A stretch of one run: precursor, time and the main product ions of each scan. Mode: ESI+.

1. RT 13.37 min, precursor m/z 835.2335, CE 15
221.0861, 0.53 | 222.0863, 0.31 | 267.9999, 0.28 | 281.0513, 0.67 | 282.0518, 0.63 | 283.0522, 0.31 | 355.0695, 1.00 | 356.0672, 0.71 | 357.0638, 0.52 | 835.2373, 0.27

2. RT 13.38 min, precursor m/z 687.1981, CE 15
147.0678, 0.40 | 207.0309, 0.39 | 221.0838, 0.39 | 266.9951, 0.50 | 343.0078, 0.57 | 343.0179, 1.00 | 344.0154, 0.45 | 355.0751, 0.31 | 431.0868, 0.47 | 666.6846, 0.31

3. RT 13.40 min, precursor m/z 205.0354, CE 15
148.1114, 0.06 | 153.1391, 0.07 | 164.0952, 0.05 | 176.1104, 0.16 | 177.1185, 0.09 | 178.1228, 0.30 | 192.0902, 0.05 | 192.1385, 1.00 | 193.1404, 0.17 | 193.1493, 0.10

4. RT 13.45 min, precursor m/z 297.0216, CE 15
138.0420, 0.35 | 166.1000, 0.66 | 193.1061, 0.45 | 216.9257, 0.53 | 222.0662, 0.35 | 239.1117, 0.75 | 248.9882, 1.00 | 265.0243, 0.39 | 266.0174, 0.60 | 283.0501, 0.37

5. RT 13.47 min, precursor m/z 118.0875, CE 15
118.0877, 1.00

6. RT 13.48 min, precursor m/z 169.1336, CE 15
109.0751, 1.00 | 120.9789, 0.57 | 138.9522, 1.00 | 152.0663, 0.71 | 154.0812, 0.31 | 155.0720, 0.96 | 169.1306, 0.33

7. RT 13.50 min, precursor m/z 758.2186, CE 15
147.0648, 0.19 | 207.0342, 0.23 | 221.0853, 0.27 | 281.0506, 1.00 | 282.0542, 0.16 | 326.9638, 0.16 | 341.0172, 0.56 | 355.0715, 0.18 | 415.0340, 0.11 | 429.0890, 0.19

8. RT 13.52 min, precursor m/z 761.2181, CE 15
147.0662, 0.31 | 221.0862, 0.23 | 222.0871, 0.16 | 281.0494, 1.00 | 282.0508, 0.33 | 283.0477, 0.42 | 284.0475, 0.26 | 341.0167, 0.23 | 343.0186, 0.28 | 505.1038, 0.18

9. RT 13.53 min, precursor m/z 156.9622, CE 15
110.0712, 0.76 | 110.0751, 0.43 | 138.9486, 1.00 | 139.1250, 0.84

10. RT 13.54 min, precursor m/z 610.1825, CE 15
147.0655, 0.46 | 221.0836, 0.65 | 266.9955, 0.35 | 267.0015, 0.48 | 267.9985, 0.46 | 281.0531, 0.49 | 355.0638, 0.57 | 355.0732, 1.00 | 357.0690, 0.36 | 592.4315, 0.34

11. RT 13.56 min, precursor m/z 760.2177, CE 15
147.0684, 0.27 | 207.0315, 0.28 | 221.0844, 0.65 | 281.0461, 0.73 | 281.0526, 0.83 | 282.0520, 1.00 | 283.0476, 0.69 | 341.0180, 0.70 | 342.0193, 0.55 | 760.2164, 0.38

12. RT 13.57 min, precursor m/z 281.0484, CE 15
161.1096, 0.32 | 179.1213, 0.21 | 198.9178, 1.00 | 198.9225, 0.26 | 199.9174, 0.47 | 200.9122, 0.22 | 216.9289, 0.58 | 248.9896, 0.24 | 250.9654, 0.26 | 281.0469, 0.48

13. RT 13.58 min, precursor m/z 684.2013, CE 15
207.0317, 0.40 | 221.0841, 0.42 | 266.9995, 0.29 | 281.0488, 0.28 | 341.0109, 0.37 | 341.0182, 1.00 | 342.0173, 0.37 | 355.0695, 0.43 | 429.0858, 0.46 | 684.2021, 0.30

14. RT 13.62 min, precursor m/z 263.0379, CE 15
119.0515, 0.82 | 148.9927, 0.68 | 156.9616, 0.80 | 182.9981, 1.00 | 192.9776, 0.91 | 200.1979, 0.93 | 207.1876, 0.70 | 223.1008, 0.70 | 247.0587, 0.68 | 250.1547, 0.59

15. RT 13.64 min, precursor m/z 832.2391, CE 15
147.0667, 0.19 | 207.0326, 0.17 | 221.0856, 0.67 | 222.0843, 0.15 | 266.9995, 0.30 | 281.0497, 0.66 | 326.9649, 0.19 | 341.0179, 0.36 | 355.0693, 1.00 | 356.0688, 0.34

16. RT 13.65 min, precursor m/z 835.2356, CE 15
147.0657, 0.25 | 221.0868, 0.37 | 222.0848, 0.26 | 281.0499, 0.56 | 283.0475, 0.44 | 341.0153, 0.26 | 355.0726, 1.00 | 356.0707, 0.44 | 357.0631, 0.27 | 357.0737, 0.41

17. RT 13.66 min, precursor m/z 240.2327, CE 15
108.0659, 0.72 | 123.0917, 0.74 | 128.0492, 0.54 | 134.9569, 0.98 | 138.9536, 1.00 | 139.1102, 0.61 | 160.1089, 0.57 | 195.0132, 0.85 | 208.0379, 0.56 | 235.7461, 0.85

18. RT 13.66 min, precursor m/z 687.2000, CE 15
148.0675, 0.37 | 207.0331, 0.41 | 208.0376, 0.30 | 221.0855, 0.36 | 285.0086, 0.30 | 341.0180, 0.60 | 342.0172, 0.43 | 343.0177, 0.57 | 430.0930, 0.66 | 431.0854, 1.00

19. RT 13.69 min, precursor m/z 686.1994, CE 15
147.0670, 0.31 | 221.0858, 0.48 | 267.0014, 0.43 | 341.0196, 0.81 | 342.0195, 1.00 | 343.0175, 0.41 | 356.0686, 0.30 | 357.0688, 0.34 | 429.0868, 0.31 | 430.0903, 0.55

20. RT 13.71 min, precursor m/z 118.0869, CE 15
118.0853, 1.00

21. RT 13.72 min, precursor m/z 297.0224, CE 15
126.0538, 0.24 | 133.0094, 0.22 | 135.0779, 0.27 | 140.0678, 0.21 | 191.0023, 0.35 | 193.1107, 0.93 | 194.0916, 0.22 | 198.9204, 1.00 | 265.0204, 0.29 | 281.0547, 0.36

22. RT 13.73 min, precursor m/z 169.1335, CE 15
135.0919, 1.00 | 136.9731, 0.90 | 138.9502, 0.68

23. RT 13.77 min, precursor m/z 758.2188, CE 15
147.0659, 0.32 | 221.0847, 0.37 | 266.9991, 0.14 | 281.0511, 1.00 | 282.0512, 0.28 | 326.9640, 0.21 | 341.0137, 0.30 | 341.0211, 0.23 | 343.0146, 0.12 | 429.0899, 0.24

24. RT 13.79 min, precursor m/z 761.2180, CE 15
149.0634, 0.66 | 221.0839, 0.44 | 281.0504, 0.99 | 282.0514, 1.00 | 283.0451, 0.58 | 342.0178, 0.43 | 343.0116, 0.58 | 355.0735, 0.44 | 417.0362, 0.52 | 761.2279, 0.43

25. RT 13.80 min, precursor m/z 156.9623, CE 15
110.0744, 1.00 | 128.0545, 0.59

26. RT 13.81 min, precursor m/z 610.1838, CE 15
221.0833, 0.20 | 266.9987, 0.42 | 267.9987, 0.28 | 281.0531, 0.28 | 326.9630, 0.18 | 355.0676, 1.00 | 356.0728, 0.33 | 357.0644, 0.18 | 384.9504, 0.18 | 400.9853, 0.31

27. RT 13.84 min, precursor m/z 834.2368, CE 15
221.0842, 0.88 | 266.9992, 0.28 | 267.0049, 0.23 | 281.0505, 0.87 | 282.0571, 0.17 | 341.0190, 0.23 | 355.0696, 0.78 | 356.0724, 1.00 | 357.0688, 0.38 | 834.2332, 0.29

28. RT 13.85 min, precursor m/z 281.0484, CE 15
173.1000, 0.09 | 190.9998, 0.08 | 198.9179, 1.00 | 207.0371, 0.08 | 216.9295, 0.14 | 219.1540, 0.12 | 248.9870, 0.12 | 263.0419, 0.09 | 265.0211, 0.10 | 266.9984, 0.12

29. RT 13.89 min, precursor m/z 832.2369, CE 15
147.0659, 0.22 | 207.0328, 0.25 | 221.0847, 0.52 | 222.0874, 0.19 | 267.0013, 0.41 | 281.0502, 0.80 | 341.0182, 0.33 | 355.0689, 1.00 | 356.0691, 0.32 | 832.2325, 0.17

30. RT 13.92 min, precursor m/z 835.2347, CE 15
221.0836, 0.50 | 223.0812, 0.34 | 281.0515, 0.52 | 282.0477, 0.37 | 283.0486, 0.51 | 341.0143, 0.51 | 343.0148, 0.38 | 355.0676, 1.00 | 357.0687, 0.82 | 358.0668, 0.49

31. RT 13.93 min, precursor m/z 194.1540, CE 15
105.0736, 0.14 | 110.0823, 0.11 | 110.0984, 0.13 | 130.0678, 0.15 | 135.0438, 0.11 | 136.1149, 0.11 | 138.0905, 0.26 | 138.9521, 1.00 | 154.9881, 0.13 | 156.9628, 0.66

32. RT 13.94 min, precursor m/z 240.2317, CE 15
107.0951, 0.32 | 116.0635, 0.32 | 117.0547, 0.34 | 123.0576, 0.49 | 140.1061, 0.26 | 156.9627, 0.86 | 167.0733, 1.00 | 168.1046, 0.36 | 222.1639, 0.61 | 240.2292, 0.40

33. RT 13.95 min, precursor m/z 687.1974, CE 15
147.0674, 0.39 | 221.0825, 0.40 | 268.9934, 0.34 | 281.0477, 0.46 | 341.0158, 1.00 | 355.0724, 0.36 | 357.0667, 0.67 | 431.0880, 0.38 | 432.0845, 0.59 | 687.1994, 0.62

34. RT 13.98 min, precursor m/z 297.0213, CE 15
123.1183, 0.41 | 136.0827, 0.61 | 151.0620, 0.41 | 193.1092, 0.33 | 198.9167, 0.37 | 210.9918, 0.35 | 248.9845, 0.44 | 261.9906, 0.47 | 281.0476, 1.00 | 286.9788, 0.35

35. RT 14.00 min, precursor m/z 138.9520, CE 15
121.0388, 1.00 | 124.3630, 0.45

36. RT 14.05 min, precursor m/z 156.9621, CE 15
110.0687, 0.74 | 117.0666, 0.46 | 122.9377, 0.46 | 132.0458, 0.79 | 133.0675, 0.69 | 139.1086, 1.00

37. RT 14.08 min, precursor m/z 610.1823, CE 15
222.0869, 0.27 | 267.0011, 0.59 | 281.0429, 0.26 | 281.0529, 0.57 | 355.0651, 0.62 | 355.0734, 1.00 | 356.0614, 0.44 | 356.0739, 0.28 | 357.0602, 0.25 | 357.0677, 0.29

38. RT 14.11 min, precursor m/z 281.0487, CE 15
138.9529, 0.20 | 198.9141, 0.28 | 198.9190, 1.00 | 207.9036, 0.15 | 216.9274, 0.28 | 223.0088, 0.17 | 229.9558, 0.21 | 250.9695, 0.16 | 262.7374, 0.21 | 266.9985, 0.17

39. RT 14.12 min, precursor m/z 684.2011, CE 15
147.0664, 0.19 | 207.0320, 0.48 | 221.0857, 0.23 | 281.0521, 0.20 | 324.9848, 0.16 | 341.0171, 1.00 | 342.0177, 0.23 | 355.0687, 0.42 | 429.0884, 0.42 | 430.0867, 0.18

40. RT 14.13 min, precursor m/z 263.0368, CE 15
101.0988, 0.56 | 160.0424, 0.66 | 163.9549, 0.95 | 175.0945, 0.61 | 180.9991, 0.68 | 191.0828, 1.00 | 205.0864, 0.63 | 206.1192, 0.90 | 248.1229, 1.00 | 255.9354, 0.59

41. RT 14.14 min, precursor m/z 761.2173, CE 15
147.0678, 0.54 | 207.0301, 0.49 | 267.0019, 0.50 | 281.0515, 1.00 | 282.0490, 0.54 | 283.0569, 0.49 | 341.0121, 0.57 | 342.0229, 0.54 | 343.0159, 0.68 | 505.1012, 0.52

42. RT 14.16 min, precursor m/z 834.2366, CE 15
207.0341, 0.20 | 221.0853, 0.48 | 266.9991, 0.38 | 281.0522, 1.00 | 282.0532, 0.28 | 283.0511, 0.51 | 341.0162, 0.23 | 355.0698, 0.99 | 356.0648, 0.20 | 357.0657, 0.30

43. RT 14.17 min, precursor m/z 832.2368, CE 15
221.0844, 0.68 | 266.9993, 0.26 | 281.0511, 0.92 | 326.9656, 0.15 | 341.0204, 0.29 | 355.0695, 1.00 | 356.0732, 0.32 | 357.0686, 0.20 | 400.9848, 0.14 | 832.2352, 0.28

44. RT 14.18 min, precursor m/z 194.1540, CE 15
107.0492, 0.16 | 124.1128, 0.09 | 130.0623, 0.07 | 138.9523, 1.00 | 156.9640, 0.88 | 164.1040, 0.08 | 165.1099, 0.06 | 166.1620, 0.06 | 178.1259, 0.07 | 179.1573, 0.07

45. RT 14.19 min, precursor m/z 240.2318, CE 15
122.0695, 0.72 | 123.0892, 0.70 | 138.9527, 0.86 | 158.9566, 0.65 | 175.0893, 0.88 | 191.0012, 0.72 | 197.0396, 0.63 | 197.1328, 0.74 | 214.0927, 0.60 | 240.2292, 1.00

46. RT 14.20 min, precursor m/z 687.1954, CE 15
149.0459, 0.32 | 221.0826, 0.48 | 223.0803, 0.41 | 268.9994, 0.41 | 283.0435, 0.39 | 326.9854, 0.32 | 341.0149, 0.40 | 343.0131, 1.00 | 344.0128, 0.47 | 432.0894, 0.73

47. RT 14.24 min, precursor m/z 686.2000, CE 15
207.0325, 0.18 | 221.0855, 0.69 | 267.0029, 0.33 | 281.0485, 0.21 | 341.0196, 1.00 | 342.0231, 0.20 | 343.0167, 0.69 | 429.0828, 0.18 | 430.0908, 0.21 | 431.0867, 0.24

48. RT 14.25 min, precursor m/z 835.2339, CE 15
223.0833, 0.32 | 266.9996, 0.50 | 281.0488, 0.33 | 282.0486, 0.61 | 355.0703, 1.00 | 357.0685, 0.82 | 358.0710, 0.78 | 402.9788, 0.37 | 540.2588, 0.28 | 835.2401, 0.34

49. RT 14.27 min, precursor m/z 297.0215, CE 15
140.0804, 0.55 | 193.1111, 0.91 | 194.0919, 0.55 | 196.0862, 0.60 | 196.1321, 0.65 | 198.9179, 0.75 | 198.9254, 0.62 | 222.1066, 0.61 | 248.9842, 1.00 | 267.0150, 0.61

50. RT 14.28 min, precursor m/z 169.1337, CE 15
120.9753, 1.00 | 136.0212, 0.45 | 139.0528, 0.45 | 141.0702, 0.54 | 152.0618, 0.45 | 154.0681, 0.81 | 169.1308, 0.51 | 169.1360, 0.65

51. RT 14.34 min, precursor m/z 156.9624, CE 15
110.0732, 0.90 | 111.0752, 0.60 | 116.0643, 0.50 | 130.0691, 0.60 | 138.9530, 1.00 | 139.0373, 0.65

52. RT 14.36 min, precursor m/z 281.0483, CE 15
118.0429, 0.12 | 198.9178, 1.00 | 199.9154, 0.16 | 202.0501, 0.19 | 205.0170, 0.12 | 216.9261, 0.17 | 222.9542, 0.12 | 248.9871, 0.18 | 250.9674, 0.11 | 267.0025, 0.13

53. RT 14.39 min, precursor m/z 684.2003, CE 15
207.0326, 0.46 | 221.0855, 0.49 | 266.9987, 0.35 | 281.0520, 0.39 | 341.0150, 0.91 | 341.0225, 0.46 | 342.0137, 0.30 | 343.0185, 0.40 | 355.0692, 0.73 | 429.0889, 1.00

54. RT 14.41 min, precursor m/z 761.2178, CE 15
147.0650, 0.64 | 207.0312, 0.30 | 221.0836, 0.49 | 222.0910, 0.30 | 281.0493, 0.74 | 281.0555, 0.50 | 282.0520, 1.00 | 283.0508, 0.85 | 343.0185, 0.40 | 355.0656, 0.31

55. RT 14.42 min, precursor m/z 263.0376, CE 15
169.0766, 0.70 | 191.0016, 0.50 | 198.0795, 0.66 | 202.0732, 0.50 | 205.0875, 0.54 | 211.0449, 0.54 | 219.0460, 0.50 | 221.1369, 1.00 | 230.1045, 0.56 | 234.1467, 0.54

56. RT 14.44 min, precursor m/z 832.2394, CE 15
147.0657, 0.13 | 221.0851, 0.36 | 267.0000, 0.33 | 281.0514, 0.56 | 282.0533, 0.11 | 326.9654, 0.16 | 341.0186, 0.23 | 355.0705, 1.00 | 356.0681, 0.27 | 415.0342, 0.12

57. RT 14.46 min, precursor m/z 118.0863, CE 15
113.0101, 1.00

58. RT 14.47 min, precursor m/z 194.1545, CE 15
115.9153, 0.07 | 131.0733, 0.07 | 136.0861, 0.09 | 137.0806, 0.12 | 138.9533, 1.00 | 152.0647, 0.10 | 156.9606, 0.43 | 157.9607, 0.07 | 164.1082, 0.11 | 165.0667, 0.13

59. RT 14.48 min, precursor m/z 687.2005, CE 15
207.0306, 0.32 | 221.0824, 0.40 | 268.0019, 0.58 | 283.0511, 0.49 | 341.0150, 0.40 | 342.0100, 0.31 | 343.0133, 1.00 | 343.0222, 0.37 | 430.0919, 0.31 | 431.0881, 0.82

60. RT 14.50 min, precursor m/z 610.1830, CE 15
147.0664, 0.20 | 267.0013, 1.00 | 268.0068, 0.35 | 281.0520, 0.26 | 310.3586, 0.18 | 326.9658, 0.22 | 355.0609, 0.25 | 355.0694, 0.89 | 400.9873, 0.24 | 403.1198, 0.19

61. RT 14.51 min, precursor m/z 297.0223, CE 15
133.0775, 0.61 | 140.0719, 0.35 | 178.1234, 0.35 | 196.0970, 0.36 | 198.9189, 0.82 | 205.0197, 0.47 | 206.1430, 0.42 | 216.9283, 0.47 | 233.1252, 0.47 | 248.9875, 1.00

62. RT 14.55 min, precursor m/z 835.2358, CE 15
267.9992, 0.21 | 281.0497, 0.72 | 282.0527, 0.27 | 283.0478, 0.29 | 342.0202, 0.22 | 355.0675, 0.63 | 356.0621, 0.21 | 356.0683, 0.62 | 357.0678, 1.00 | 358.0701, 0.40

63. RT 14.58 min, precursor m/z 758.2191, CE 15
147.0658, 0.27 | 207.0327, 0.22 | 221.0856, 0.18 | 281.0510, 1.00 | 282.0509, 0.35 | 341.0189, 0.37 | 342.0196, 0.19 | 355.0697, 0.19 | 415.0371, 0.23 | 429.0886, 0.20

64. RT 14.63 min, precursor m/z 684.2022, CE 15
147.0662, 0.23 | 207.0337, 0.35 | 221.0845, 0.31 | 266.9984, 0.28 | 341.0184, 1.00 | 342.0182, 0.20 | 343.0190, 0.18 | 355.0675, 0.34 | 429.0880, 0.45 | 430.0911, 0.17

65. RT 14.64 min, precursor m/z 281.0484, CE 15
162.0568, 0.13 | 165.0805, 0.14 | 180.9105, 0.15 | 189.0250, 0.11 | 189.1400, 0.14 | 198.9188, 1.00 | 199.9139, 0.14 | 200.9142, 0.14 | 220.9421, 0.11 | 266.0200, 0.19

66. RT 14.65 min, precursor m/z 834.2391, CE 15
221.0807, 0.36 | 221.0887, 0.27 | 222.0862, 0.26 | 281.0504, 0.78 | 282.0526, 0.42 | 283.0489, 0.26 | 341.0187, 0.24 | 355.0695, 1.00 | 356.0699, 0.55 | 357.0664, 0.27

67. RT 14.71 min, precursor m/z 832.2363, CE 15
147.0659, 0.25 | 221.0835, 0.61 | 267.0010, 0.38 | 281.0503, 1.00 | 282.0507, 0.36 | 341.0160, 0.33 | 355.0651, 0.35 | 355.0714, 0.75 | 356.0692, 0.40 | 832.2293, 0.23

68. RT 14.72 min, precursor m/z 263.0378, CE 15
104.1062, 0.95 | 118.0788, 0.92 | 162.0652, 0.82 | 169.0460, 0.87 | 176.0350, 0.89 | 206.1138, 1.00 | 207.0961, 0.87 | 220.9205, 0.92 | 243.2183, 0.97 | 243.9719, 0.95

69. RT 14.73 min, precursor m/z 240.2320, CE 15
138.9539, 0.93 | 139.9508, 0.88 | 140.9505, 0.83 | 149.9514, 0.71 | 163.9907, 0.93 | 176.9627, 0.71 | 177.0198, 0.74 | 202.2057, 0.86 | 226.1609, 0.79 | 240.2342, 1.00

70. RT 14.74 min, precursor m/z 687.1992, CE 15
207.0300, 1.00 | 221.0808, 0.40 | 223.0824, 0.45 | 281.0486, 0.43 | 283.0542, 0.39 | 341.0197, 0.59 | 342.0192, 0.69 | 343.0192, 0.54 | 431.0784, 0.44 | 687.1954, 0.40

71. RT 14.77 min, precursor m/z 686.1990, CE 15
207.0331, 0.35 | 221.0813, 0.44 | 266.9965, 0.29 | 267.9983, 0.26 | 341.0172, 1.00 | 342.0201, 0.35 | 343.0161, 0.70 | 357.0677, 0.27 | 430.0878, 0.41 | 431.0854, 0.36

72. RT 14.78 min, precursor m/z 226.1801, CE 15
100.1106, 0.96 | 102.0933, 0.54 | 126.1367, 0.79 | 137.0820, 0.56 | 147.0134, 0.69 | 158.9631, 0.88 | 192.1036, 0.83 | 194.0609, 0.60 | 209.1540, 1.00 | 226.1834, 0.83

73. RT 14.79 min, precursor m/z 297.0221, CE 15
121.0597, 0.81 | 121.0734, 1.00 | 182.1003, 0.84 | 196.1311, 0.84 | 198.9209, 0.93 | 199.9179, 0.68 | 216.9315, 0.76 | 217.0831, 0.76 | 265.0237, 0.76 | 267.0315, 0.93

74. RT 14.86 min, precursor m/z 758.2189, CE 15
147.0661, 0.26 | 207.0316, 0.19 | 221.0846, 0.28 | 266.9995, 0.17 | 281.0511, 1.00 | 282.0494, 0.29 | 341.0168, 0.43 | 355.0704, 0.19 | 415.0374, 0.16 | 429.0880, 0.17

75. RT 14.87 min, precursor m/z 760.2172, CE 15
147.0656, 0.32 | 281.0510, 1.00 | 282.0505, 0.47 | 283.0466, 0.21 | 283.0545, 0.19 | 341.0169, 0.31 | 342.0174, 0.36 | 343.0177, 0.22 | 357.0638, 0.18 | 760.2151, 0.25

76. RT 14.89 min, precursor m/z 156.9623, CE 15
105.6899, 0.75 | 141.0743, 0.85 | 145.0828, 1.00

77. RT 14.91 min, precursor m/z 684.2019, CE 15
147.0654, 0.26 | 207.0328, 0.40 | 221.0845, 0.36 | 266.9979, 0.25 | 281.0473, 0.17 | 341.0166, 1.00 | 343.0163, 0.29 | 355.0696, 0.43 | 429.0877, 0.50 | 431.0879, 0.25

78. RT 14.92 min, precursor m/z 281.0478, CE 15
105.0702, 0.14 | 180.9083, 0.13 | 182.9044, 0.14 | 198.9193, 1.00 | 216.9258, 0.15 | 231.0298, 0.13 | 244.0424, 0.12 | 246.1525, 0.17 | 261.1159, 0.12 | 265.0191, 0.18

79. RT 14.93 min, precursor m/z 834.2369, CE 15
147.0664, 0.31 | 221.0851, 0.64 | 266.9983, 0.24 | 268.9942, 0.29 | 281.0504, 0.73 | 282.0492, 0.45 | 341.0146, 0.35 | 355.0700, 1.00 | 357.0674, 0.54 | 834.2444, 0.25

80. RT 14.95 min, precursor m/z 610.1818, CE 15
147.0656, 0.58 | 221.0843, 0.67 | 266.9973, 0.68 | 267.0080, 0.25 | 267.9971, 0.22 | 281.0508, 0.60 | 355.0708, 1.00 | 356.0616, 0.15 | 356.0699, 0.50 | 357.0698, 0.15

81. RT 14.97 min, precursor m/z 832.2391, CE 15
147.0669, 0.18 | 221.0851, 0.55 | 266.9982, 0.47 | 281.0506, 0.70 | 282.0518, 0.21 | 341.0138, 0.33 | 355.0604, 0.22 | 355.0710, 1.00 | 356.0732, 0.36 | 832.2385, 0.20

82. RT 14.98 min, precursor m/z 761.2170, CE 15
147.0659, 0.26 | 221.0845, 0.31 | 281.0527, 1.00 | 282.0512, 0.66 | 283.0475, 0.91 | 341.0165, 0.24 | 342.0214, 0.37 | 343.0166, 0.36 | 355.0688, 0.36 | 761.2147, 0.19

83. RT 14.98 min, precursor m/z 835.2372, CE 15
221.0828, 0.44 | 223.0802, 0.37 | 266.9995, 0.36 | 281.0462, 0.34 | 281.0534, 0.58 | 283.0478, 0.81 | 341.0207, 0.31 | 355.0692, 0.80 | 356.0722, 1.00 | 357.0645, 0.66

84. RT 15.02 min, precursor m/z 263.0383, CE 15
108.0832, 0.79 | 139.0861, 0.65 | 158.0641, 0.79 | 162.0938, 0.77 | 180.9967, 0.70 | 204.1194, 1.00 | 208.0756, 0.62 | 218.1900, 0.63 | 238.9312, 0.67 | 247.1203, 0.65

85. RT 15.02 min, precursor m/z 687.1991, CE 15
147.0664, 0.48 | 207.0347, 0.38 | 221.0844, 0.74 | 341.0125, 0.32 | 341.0234, 0.33 | 342.0197, 1.00 | 343.0157, 0.96 | 344.0158, 0.40 | 431.0854, 0.67 | 432.0870, 0.64

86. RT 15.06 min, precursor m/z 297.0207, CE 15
138.9052, 0.28 | 191.0026, 0.48 | 195.1016, 0.29 | 196.1328, 0.31 | 199.9229, 0.28 | 248.9894, 0.52 | 249.9878, 0.50 | 265.0177, 1.00 | 265.0236, 0.28 | 281.0499, 0.79

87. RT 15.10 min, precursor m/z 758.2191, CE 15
147.0659, 0.20 | 207.0328, 0.17 | 221.0843, 0.26 | 281.0506, 1.00 | 282.0502, 0.25 | 326.9662, 0.16 | 341.0174, 0.38 | 355.0676, 0.16 | 415.0344, 0.12 | 429.0862, 0.13

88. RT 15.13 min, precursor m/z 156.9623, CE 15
110.0716, 0.45 | 115.0577, 1.00 | 116.0474, 0.70 | 130.0667, 0.58 | 138.9495, 0.48 | 144.0972, 0.73

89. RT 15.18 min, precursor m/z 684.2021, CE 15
207.0320, 0.27 | 221.0848, 0.46 | 266.9995, 0.30 | 281.0512, 0.29 | 341.0188, 1.00 | 342.0212, 0.25 | 343.0166, 0.28 | 355.0694, 0.30 | 429.0875, 0.51 | 430.0886, 0.26

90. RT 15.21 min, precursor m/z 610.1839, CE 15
147.0656, 0.12 | 221.0864, 0.39 | 266.9995, 0.50 | 267.9965, 0.14 | 268.9920, 0.08 | 281.0506, 0.39 | 355.0698, 1.00 | 356.0681, 0.23 | 400.9845, 0.24 | 415.0362, 0.16

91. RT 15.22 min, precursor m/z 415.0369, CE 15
121.0670, 0.07 | 326.9669, 1.00 | 327.9579, 0.07 | 327.9681, 0.30 | 328.9590, 0.08 | 328.9670, 0.08 | 384.9570, 0.12 | 400.9765, 0.15 | 400.9875, 0.07 | 415.0368, 0.15

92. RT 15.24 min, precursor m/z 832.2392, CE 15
147.0661, 0.15 | 207.0326, 0.17 | 221.0847, 0.42 | 266.9998, 0.33 | 281.0511, 0.75 | 282.0521, 0.18 | 341.0183, 0.30 | 355.0703, 1.00 | 356.0700, 0.37 | 357.0674, 0.22

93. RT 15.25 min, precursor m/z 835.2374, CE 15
221.0848, 0.83 | 222.0859, 0.36 | 266.9996, 0.45 | 281.0513, 0.96 | 282.0508, 0.45 | 283.0492, 0.51 | 355.0701, 1.00 | 356.0709, 0.77 | 357.0690, 0.99 | 358.0670, 0.38

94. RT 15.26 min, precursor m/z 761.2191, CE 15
147.0658, 0.31 | 221.0848, 0.31 | 281.0505, 1.00 | 282.0531, 0.62 | 283.0500, 0.60 | 341.0190, 0.20 | 342.0195, 0.17 | 343.0151, 0.32 | 344.0151, 0.17 | 417.0338, 0.17

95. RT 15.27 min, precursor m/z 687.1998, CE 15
147.0659, 0.40 | 221.0851, 0.56 | 279.9943, 0.60 | 341.0152, 0.86 | 342.0205, 0.80 | 343.0161, 1.00 | 344.0179, 0.37 | 356.0692, 0.39 | 402.9806, 0.45 | 431.0910, 0.48

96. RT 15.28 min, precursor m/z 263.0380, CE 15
105.0696, 0.80 | 176.1179, 1.00 | 185.1096, 0.78 | 192.9795, 0.73 | 199.8797, 0.73 | 234.1292, 0.73 | 236.1597, 0.71 | 248.2042, 0.98 | 248.9886, 0.95 | 254.9638, 0.80

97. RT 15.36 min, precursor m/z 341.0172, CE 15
215.2406, 0.05 | 240.2329, 0.38 | 242.8003, 0.05 | 265.0190, 0.06 | 296.9200, 0.34 | 324.9844, 0.23 | 325.9816, 0.07 | 325.9913, 0.06 | 326.9652, 1.00 | 327.9674, 0.11

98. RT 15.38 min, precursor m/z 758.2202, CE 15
147.0655, 0.30 | 207.0329, 0.24 | 221.0852, 0.27 | 281.0514, 1.00 | 282.0527, 0.25 | 326.9667, 0.17 | 341.0180, 0.42 | 355.0706, 0.17 | 415.0370, 0.20 | 429.0877, 0.17

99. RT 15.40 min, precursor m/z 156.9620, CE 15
113.9043, 0.28 | 115.0556, 0.33 | 117.0455, 0.42 | 142.6021, 1.00

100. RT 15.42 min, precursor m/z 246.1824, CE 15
128.0632, 0.15 | 159.0719, 0.12 | 164.9845, 0.29 | 178.9966, 0.11 | 187.1917, 0.39 | 191.0018, 1.00 | 192.0019, 0.13 | 192.9826, 0.28 | 207.0328, 0.54 | 208.0344, 0.09

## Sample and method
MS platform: Waters SYNAPT G2-S
